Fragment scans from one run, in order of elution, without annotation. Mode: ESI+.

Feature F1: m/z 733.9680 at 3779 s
peak m/z intensity
1 184.0725 100
2 185.0759 12

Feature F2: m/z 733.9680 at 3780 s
peak m/z intensity
1 184.0211 100
2 185.1431 3
3 592.7152 6
4 645.7342 6
5 659.6973 2
6 669.8008 3
7 673.7606 5
8 675.6493 8
9 677.5648 7
10 687.8333 4
11 697.8232 4
12 715.7494 30
13 716.7009 7

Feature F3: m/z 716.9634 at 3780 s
peak m/z intensity
1 184.0670 8
2 309.3032 5
3 340.3592 7
4 341.4184 6
5 433.4518 5
6 447.3982 5
7 461.5565 6
8 575.7459 10
9 585.6713 4
10 587.6921 8
11 601.7001 4
12 605.6460 8
13 609.2875 11
14 610.4153 4
15 618.7762 4
16 628.2833 7
17 656.8790 7
18 657.7601 18
19 658.7258 5
20 659.9015 16
21 660.9106 11
22 661.6735 35
23 670.7200 5
24 680.7657 16
25 681.8215 11
26 687.8252 4
27 698.7242 100
28 699.7516 91

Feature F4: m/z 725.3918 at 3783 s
peak m/z intensity
1 333.3076 23
2 339.9984 24
3 351.3448 100
4 708.2574 64

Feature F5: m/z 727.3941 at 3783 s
peak m/z intensity
1 195.0640 2
2 236.2217 3
3 279.0849 3
4 333.3535 20
5 340.1334 20
6 341.1786 9
7 341.9743 16
8 351.3382 84
9 352.3586 44
10 353.3572 50
11 708.1660 3
12 709.1261 13
13 710.2426 100
14 710.8442 6

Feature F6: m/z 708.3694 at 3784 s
peak m/z intensity
1 104.0273 4
2 166.0796 5
3 176.1248 4
4 184.0727 100
5 185.0761 19
6 255.1190 10
7 284.3367 5
8 296.3605 5
9 336.9356 6
10 339.3239 20
11 399.9348 5
12 483.5908 5
13 495.2607 8
14 523.2599 6
15 550.0471 6
16 551.3258 46
17 607.3896 61
18 660.4913 6
19 663.4529 41
20 690.5228 9

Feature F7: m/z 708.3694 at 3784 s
peak m/z intensity
1 184.0122 10
2 339.3361 7
3 339.9517 3
4 351.3678 15
5 352.3469 4
6 353.2752 2
7 452.4587 2
8 534.7815 3
9 535.7474 3
10 567.6272 3
11 603.6619 2
12 607.4672 6
13 631.5681 4
14 634.7701 2
15 645.6927 3
16 648.5624 2
17 649.7411 2
18 650.6728 3
19 651.6234 3
20 652.5970 8
21 663.4551 100
22 672.7616 4
23 673.6898 12
24 678.4034 3
25 689.6565 16
26 690.6796 38
27 691.6202 20

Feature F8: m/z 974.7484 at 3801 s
peak m/z intensity
1 227.2536 3
2 255.0245 4
3 297.2516 9
4 340.3736 3
5 390.3029 3
6 603.5721 3
7 609.3746 4
8 614.5984 6
9 632.6032 59
10 650.7305 11
11 690.6553 4
12 715.8229 3
13 718.3890 3
14 720.7244 3
15 842.9252 4
16 844.8898 3
17 862.5193 3
18 898.8465 3
19 912.0166 3
20 914.8881 14
21 916.9138 7
22 918.9301 4
23 936.8007 5
24 939.0555 5
25 939.8929 7
26 942.9719 4
27 944.9756 4
28 956.8459 100

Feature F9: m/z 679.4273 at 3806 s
peak m/z intensity
1 511.3857 2
2 567.2803 28
3 619.7781 2
4 622.1097 3
5 623.3800 100
6 660.7605 3
7 661.6940 10
8 662.6992 3

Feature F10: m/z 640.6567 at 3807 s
peak m/z intensity
1 256.2574 2
2 270.2972 3
3 284.3063 3
4 296.3360 23
5 299.2978 6
6 312.3500 3
7 384.4265 2
8 408.4922 5
9 422.5178 5
10 454.4985 8
11 464.5459 5
12 466.5646 2
13 468.5205 16
14 478.5610 4
15 480.5479 3
16 482.5557 15
17 492.6606 3
18 494.5929 2
19 496.5420 13
20 506.6918 3
21 508.5777 3
22 510.5749 13
23 524.5916 13
24 538.6055 13
25 552.6008 9
26 566.6482 6
27 604.6867 4
28 622.7147 100

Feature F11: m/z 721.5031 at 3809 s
peak m/z intensity
1 109.1005 2
2 184.0727 100
3 185.0765 10
4 255.2313 4
5 256.2343 4
6 665.4676 3

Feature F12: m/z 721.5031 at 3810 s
peak m/z intensity
1 184.0657 100
2 185.0459 12
3 255.2648 12
4 353.3959 8
5 365.4500 8
6 435.5037 5
7 579.6393 5
8 580.6439 17
9 606.7163 6
10 644.7514 9
11 646.7460 9
12 647.7109 9
13 658.8578 6
14 659.6630 5
15 660.7448 25
16 661.7675 27
17 662.8679 7
18 663.8136 26
19 665.5900 37
20 675.8175 10
21 676.7291 16
22 685.8601 15
23 686.7544 49
24 689.7430 7
25 698.5367 6
26 702.7990 38
27 703.7559 94
28 704.7752 54

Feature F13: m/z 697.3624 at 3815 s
peak m/z intensity
1 305.3089 6
2 309.3231 100
3 310.3027 78
4 311.3217 46
5 312.3835 12
6 323.3224 34
7 340.0302 11
8 566.6359 8
9 623.4959 2
10 637.6985 2
11 639.6824 3
12 640.7956 3
13 641.6321 22
14 661.6886 2
15 678.9167 23
16 679.8992 65
17 680.6430 99

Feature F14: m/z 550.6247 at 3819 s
peak m/z intensity
1 532.5974 100

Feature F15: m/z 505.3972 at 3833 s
peak m/z intensity
1 109.0694 6
2 123.1499 11
3 137.1535 5
4 139.1813 4
5 151.1020 17
6 165.2046 5
7 169.2106 3
8 193.1663 13
9 209.1499 2
10 221.1145 3
11 225.2667 2
12 239.2689 2
13 249.3021 3
14 251.2898 2
15 277.3001 4
16 281.3229 5
17 295.3696 5
18 305.3279 2
19 351.4044 3
20 365.4282 4
21 407.4065 6
22 447.4967 4
23 459.4162 3
24 469.6583 8
25 486.7286 15
26 487.5447 100
27 488.4895 21

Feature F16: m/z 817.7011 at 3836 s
peak m/z intensity
1 184.0488 100
2 185.0253 25
3 186.0340 9
4 632.6424 3
5 799.7214 33

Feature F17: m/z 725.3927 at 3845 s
peak m/z intensity
1 333.3576 29
2 340.0412 27
3 351.3253 100
4 364.3692 3
5 508.4989 3
6 538.4919 3
7 539.5410 2
8 669.5814 16
9 706.7385 25
10 707.8333 57
11 708.4613 37

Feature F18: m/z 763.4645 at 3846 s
peak m/z intensity
1 184.0638 31
2 185.1440 3
3 321.9928 21
4 389.4162 47
5 407.3807 100
6 578.6406 6
7 620.6830 3
8 621.6908 8
9 622.6594 8
10 744.9766 6
11 746.3673 44

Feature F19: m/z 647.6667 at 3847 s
peak m/z intensity
1 137.1177 6
2 139.1593 4
3 151.0958 14
4 153.1181 6
5 165.1452 7
6 179.1154 9
7 191.1554 3
8 193.1700 18
9 207.1413 5
10 221.1739 3
11 235.2583 3
12 289.2322 21
13 341.3159 17
14 363.3619 7
15 379.3933 3
16 487.5164 3
17 503.4142 4
18 505.5831 3
19 569.7248 3
20 585.6387 5
21 587.5128 5
22 589.6445 3
23 591.4064 21
24 601.6359 7
25 603.7167 5
26 611.6642 26
27 629.6270 100
28 630.6439 11

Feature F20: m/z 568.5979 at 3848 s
peak m/z intensity
1 239.2895 3
2 240.2673 4
3 254.3120 4
4 267.3222 85
5 268.2805 100
6 269.2784 11
7 282.3411 3
8 295.2451 2
9 296.3572 31
10 300.3206 18
11 301.3481 14
12 312.3466 9
13 324.3751 2
14 382.4113 3
15 506.5950 4
16 508.5999 5
17 522.5931 11
18 549.5995 7
19 550.6078 29
20 551.5595 6

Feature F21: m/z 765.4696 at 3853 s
peak m/z intensity
1 184.0527 4
2 258.1751 2
3 321.9863 20
4 323.0302 11
5 324.0054 20
6 389.4154 41
7 390.4595 24
8 391.4378 34
9 407.4273 100
10 408.4402 54
11 409.4471 87
12 492.5197 4
13 579.7426 2
14 580.6447 9
15 619.6379 6
16 632.6309 4
17 641.7738 7
18 667.6765 5
19 708.6606 2
20 709.6002 17
21 730.7664 2
22 746.8018 20
23 747.8323 37
24 748.5394 63

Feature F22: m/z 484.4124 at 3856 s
peak m/z intensity
1 232.1686 14
2 465.5209 1
3 484.4121 100

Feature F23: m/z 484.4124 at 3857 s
peak m/z intensity
1 232.1599 100
2 233.2560 17
3 465.5450 11
4 466.4972 13
5 467.5163 11

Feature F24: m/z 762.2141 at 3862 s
peak m/z intensity
1 147.0649 6
2 149.0442 15
3 150.0431 4
4 151.0409 5
5 184.0726 100
6 185.0762 8
7 221.0834 9
8 222.0846 4
9 223.0799 6
10 225.0428 5
11 281.0501 12
12 282.0506 9
13 283.0471 17
14 299.0607 7
15 300.0606 6
16 301.0579 11
17 341.0162 7
18 342.0166 6
19 343.0140 13
20 344.0142 5
21 345.0120 4
22 357.0666 9
23 360.0274 4
24 361.0243 8
25 416.0345 4
26 417.0337 9
27 418.0331 5
28 419.0323 5

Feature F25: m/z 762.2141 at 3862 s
peak m/z intensity
1 184.0542 68
2 281.0821 64
3 282.0641 46
4 283.0631 87
5 284.0448 30
6 285.0538 17
7 299.0547 10
8 301.1501 13
9 343.0305 20
10 357.1672 16
11 358.1304 8
12 417.0455 10
13 429.1484 13
14 430.1313 16
15 431.0989 55
16 432.1294 29
17 433.0882 37
18 503.2270 11
19 504.1728 22
20 505.1879 85
21 506.1647 64
22 507.1531 100
23 577.5695 22
24 619.8419 10
25 620.7051 51
26 621.6821 26
27 743.7354 10
28 745.0093 22

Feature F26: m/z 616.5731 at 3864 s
peak m/z intensity
1 248.3055 3
2 262.2696 52
3 264.3105 5
4 265.2750 3
5 280.2748 4
6 283.2933 8
7 297.3146 2
8 311.3456 3
9 343.3914 2
10 354.4237 5
11 476.3015 2
12 504.5102 2
13 553.7567 2
14 558.6785 3
15 560.5309 2
16 580.7499 2
17 581.6169 11
18 586.6366 12
19 598.6240 100
20 599.5968 44

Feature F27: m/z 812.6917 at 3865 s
peak m/z intensity
1 95.0848 4
2 97.1005 3
3 109.1005 3
4 124.9994 4
5 171.1016 2
6 184.0727 100
7 185.0762 4
8 207.9973 14
9 227.1268 6
10 264.2675 12
11 309.2774 2
12 419.3501 5
13 420.3537 9
14 421.3575 6
15 511.3973 5
16 605.5476 4
17 607.5637 4
18 627.5294 3
19 671.6287 3

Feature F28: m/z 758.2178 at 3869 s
peak m/z intensity
1 147.0650 20
2 149.0443 53
3 167.0548 6
4 184.0727 3
5 207.0318 11
6 221.0835 47
7 223.0625 4
8 225.0421 24
9 239.0941 12
10 266.9980 7
11 281.0500 100
12 285.0087 10
13 295.1019 4
14 299.0605 62
15 324.9848 2
16 326.9645 13
17 341.0163 73
18 344.9751 15
19 355.0686 46
20 359.0271 49
21 400.9832 5
22 415.0352 54
23 429.0866 18
24 460.9496 3
25 475.0008 7
26 503.1062 4

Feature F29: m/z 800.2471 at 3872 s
peak m/z intensity
1 184.0395 91
2 379.3979 5
3 405.3018 5
4 460.3325 7
5 461.3546 4
6 518.5510 4
7 547.4856 4
8 614.5695 4
9 615.6738 9
10 644.8071 4
11 645.7430 9
12 657.7551 4
13 658.7139 37
14 659.6910 50
15 711.9229 4
16 723.9265 4
17 725.7216 6
18 739.9995 13
19 740.7648 32
20 741.7601 22
21 742.8530 12
22 753.9098 4
23 755.8610 5
24 763.9265 11
25 764.9122 9
26 781.8331 100
27 782.8436 64
28 783.6562 19

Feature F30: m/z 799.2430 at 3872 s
peak m/z intensity
1 124.9991 3
2 146.9815 3
3 184.0726 100
4 185.0760 8
5 264.2671 3
6 265.2712 4
7 266.2743 2
8 739.5598 3

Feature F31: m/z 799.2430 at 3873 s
peak m/z intensity
1 184.0668 50
2 378.3028 11
3 390.3639 8
4 404.2726 10
5 406.3400 7
6 418.3953 5
7 423.4770 25
8 424.4456 14
9 425.4503 19
10 432.4179 6
11 460.4122 11
12 461.4073 6
13 486.4797 7
14 615.7269 9
15 618.8034 6
16 644.8202 7
17 657.6692 44
18 658.7072 36
19 739.0648 7
20 739.7073 77
21 740.7070 33
22 741.8227 12
23 753.9038 5
24 755.7979 6
25 763.8532 9
26 780.8322 60
27 781.7782 100
28 782.5381 78

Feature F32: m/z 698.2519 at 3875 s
peak m/z intensity
1 147.0650 16
2 149.0442 45
3 167.0547 4
4 207.0315 24
5 209.0105 4
6 221.0834 100
7 225.0420 57
8 239.0939 29
9 281.0499 43
10 295.1017 33
11 299.0605 27
12 313.1122 4
13 341.0154 2
14 355.0682 9
15 369.1201 14

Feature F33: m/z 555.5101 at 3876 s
peak m/z intensity
1 145.0872 8
2 157.9966 3
3 173.0990 31
4 201.1413 100
5 202.1130 7
6 219.1007 10
7 243.2023 9
8 261.2306 3
9 520.6711 3
10 537.6146 14
11 538.6636 13

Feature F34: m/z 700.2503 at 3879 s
peak m/z intensity
1 147.0651 19
2 149.0443 51
3 151.0410 8
4 207.0318 20
5 208.0317 6
6 209.0279 8
7 221.0836 100
8 222.0843 23
9 223.0802 32
10 225.0423 50
11 226.0421 13
12 227.0386 15
13 239.0942 29
14 240.0943 7
15 241.0907 9
16 281.0502 33
17 281.2472 6
18 282.0506 15
19 283.0473 20
20 295.1020 23
21 296.1025 11
22 297.0994 14
23 299.0611 19
24 300.0613 9
25 301.0579 11
26 369.1195 7
27 370.1223 5
28 371.1187 10

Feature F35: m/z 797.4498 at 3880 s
peak m/z intensity
1 95.0849 3
2 123.0801 2
3 184.0726 100
4 185.0764 4
5 252.2681 3
6 253.2712 3
7 264.2673 29
8 265.2708 26
9 266.2737 8
10 282.2790 3
11 283.2816 2
12 423.4178 7

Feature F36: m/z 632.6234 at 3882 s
peak m/z intensity
1 95.0849 6
2 97.1006 3
3 109.1007 4
4 121.1007 4
5 123.1165 2
6 135.1164 4
7 252.2679 13
8 253.2715 12
9 254.2746 2
10 264.2678 98
11 265.2708 100
12 266.2742 21
13 282.2784 25
14 283.2814 25
15 284.2842 5
16 613.6087 9
17 614.6136 6
18 632.6303 7

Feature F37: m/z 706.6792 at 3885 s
peak m/z intensity
1 184.1268 24
2 407.4603 14
3 409.4073 10
4 435.2865 3
5 454.2745 6
6 463.4875 2
7 506.2048 3
8 565.6323 6
9 579.3992 28
10 580.4337 100
11 581.4879 3
12 601.5790 22
13 618.9136 3
14 629.8041 2
15 630.8063 24
16 632.6227 3
17 643.5715 2
18 646.8207 3
19 648.0923 6
20 648.7075 35
21 649.7460 3
22 650.5900 8
23 661.8492 2
24 670.8184 7
25 671.7620 15
26 687.7314 5
27 688.7433 58
28 689.6946 44

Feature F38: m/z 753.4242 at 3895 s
peak m/z intensity
1 339.9936 21
2 361.3970 33
3 379.3598 100
4 697.6134 7
5 734.9833 4
6 736.3268 41

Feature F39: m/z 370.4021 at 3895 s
peak m/z intensity
1 282.3509 47
2 283.3275 39
3 284.3281 3
4 300.3528 27
5 353.4375 1
6 370.3980 100

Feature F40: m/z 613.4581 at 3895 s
peak m/z intensity
1 264.2676 72
2 265.2709 19
3 389.2097 14
4 445.2720 100
5 483.3238 5
6 496.5444 10
7 500.3271 29
8 501.3344 95
9 539.3864 16
10 556.3938 2
11 557.3968 71
12 613.4608 16

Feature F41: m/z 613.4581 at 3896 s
peak m/z intensity
1 264.2825 20
2 265.2789 5
3 445.2544 3
4 496.5426 4
5 500.5224 2
6 501.3365 26
7 539.4343 2
8 557.3676 100

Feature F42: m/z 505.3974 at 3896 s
peak m/z intensity
1 125.1326 6
2 137.1216 4
3 153.1871 4
4 165.2045 11
5 219.1732 3
6 221.2064 6
7 225.1563 3
8 235.2774 5
9 281.2606 5
10 295.3165 3
11 299.1965 4
12 333.7748 3
13 337.4032 4
14 361.4208 4
15 393.3159 6
16 402.4481 3
17 421.5133 8
18 431.4924 3
19 435.5265 3
20 445.5092 3
21 449.9730 6
22 459.5408 4
23 461.6946 4
24 469.5403 11
25 473.9188 3
26 486.5377 9
27 487.5542 100
28 488.5295 8

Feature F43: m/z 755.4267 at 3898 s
peak m/z intensity
1 265.2867 3
2 340.0034 13
3 341.1079 7
4 341.9751 15
5 361.3755 22
6 362.3347 12
7 363.4419 26
8 378.3163 3
9 379.3798 100
10 380.4313 43
11 381.3810 49
12 382.3175 3
13 454.4246 2
14 719.7932 3
15 736.0514 4
16 736.9599 4
17 738.2349 70
18 738.8599 3

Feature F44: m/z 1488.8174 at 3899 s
peak m/z intensity
1 615.4509 18
2 632.8448 48
3 798.9307 28
4 853.6255 36
5 897.6583 25
6 1100.9052 39
7 1128.8678 13
8 1207.0990 33
9 1237.5482 29
10 1320.9661 55
11 1338.7173 41
12 1361.3695 42
13 1430.8649 33
14 1445.3674 20
15 1453.0995 100
16 1471.2729 85
17 1480.4171 57

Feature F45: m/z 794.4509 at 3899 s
peak m/z intensity
1 95.0846 3
2 109.1009 4
3 123.1154 4
4 124.9989 3
5 139.0724 4
6 164.0079 3
7 174.9895 3
8 184.0726 100
9 255.1562 3
10 264.2675 27
11 271.1517 5
12 282.2787 3
13 313.1976 12
14 332.9240 3
15 349.1682 3
16 359.6761 3
17 368.3521 16
18 376.3172 2
19 417.3704 2
20 423.2679 3
21 467.3690 4
22 495.3983 5
23 506.0871 3
24 521.4116 6
25 577.5228 4
26 633.5832 2
27 653.5399 4
28 661.9787 2

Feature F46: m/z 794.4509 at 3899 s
peak m/z intensity
1 184.0122 39
2 264.3204 41
3 313.2352 17
4 368.3871 50
5 467.4619 26
6 493.3566 13
7 495.4437 100
8 521.4786 45
9 523.3409 13
10 549.4818 35
11 577.5749 56
12 605.6183 19
13 609.6331 19
14 614.5928 60
15 632.7413 20
16 633.6394 14
17 653.5142 84
18 719.6935 15
19 720.6949 13
20 733.7473 14
21 735.6616 18
22 737.7205 15
23 738.6522 22
24 751.5387 27
25 759.7105 30
26 775.8052 51
27 776.7666 49
28 777.7186 36

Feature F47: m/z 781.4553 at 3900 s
peak m/z intensity
1 389.3184 4
2 390.3404 5
3 392.2986 11
4 393.3242 4
5 420.3715 2
6 480.4032 3
7 481.4888 3
8 482.4542 3
9 493.5052 2
10 507.5036 2
11 639.6266 41
12 640.6254 100
13 656.7513 7
14 657.6941 4
15 721.7081 2
16 724.6159 4
17 725.7025 4
18 737.6172 2
19 745.7357 2
20 746.6998 3
21 762.6888 8
22 763.7365 18
23 764.5405 8

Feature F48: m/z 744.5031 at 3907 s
peak m/z intensity
1 184.0667 12
2 392.2599 2
3 432.3091 4
4 462.3890 5
5 473.4221 5
6 476.3810 4
7 490.6862 2
8 491.4498 3
9 492.5308 2
10 516.7645 8
11 517.6658 5
12 560.6666 2
13 603.5779 62
14 612.5478 3
15 628.7329 3
16 670.7160 5
17 679.5277 3
18 684.5864 10
19 685.8033 6
20 686.8066 6
21 688.5866 2
22 702.6647 5
23 708.7264 7
24 709.6296 5
25 714.2812 5
26 725.8177 18
27 726.8252 100
28 727.5905 14

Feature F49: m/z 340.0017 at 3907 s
peak m/z intensity
1 91.0079 1
2 104.0159 2
3 105.0237 1
4 118.9910 1
5 121.0186 1
6 124.0222 1
7 130.9910 14
8 168.9876 1
9 196.9825 4
10 216.9885 1
11 218.9843 4
12 230.0203 1
13 263.0101 2
14 276.0417 22
15 309.9930 1
16 340.0035 100

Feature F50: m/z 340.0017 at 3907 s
peak m/z intensity
1 104.0452 14
2 124.0943 2
3 131.0535 5
4 197.0502 6
5 218.9388 19
6 262.2634 3
7 263.0602 16
8 265.3011 7
9 276.0422 100
10 322.3770 13
11 323.3120 6

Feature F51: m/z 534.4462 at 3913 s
peak m/z intensity
1 155.1704 10
2 268.2810 100
3 270.3301 8
4 284.3005 12
5 296.3676 11
6 450.2984 10
7 475.5783 7
8 476.4882 17
9 478.5428 8
10 498.6916 11
11 502.5632 7
12 515.5117 11
13 516.5341 79
14 517.5540 14

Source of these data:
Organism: Homo sapiens
Mass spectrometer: LTQ Orbitrap Velos
Method: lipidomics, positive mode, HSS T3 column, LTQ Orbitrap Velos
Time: 36 h
Extract: MPLEx chloroform phase (lipids)
Material: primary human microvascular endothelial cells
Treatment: icMERS-CoV infection
Study: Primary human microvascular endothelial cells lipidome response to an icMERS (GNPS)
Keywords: omics, lipidomics, MERS-CoV
Repository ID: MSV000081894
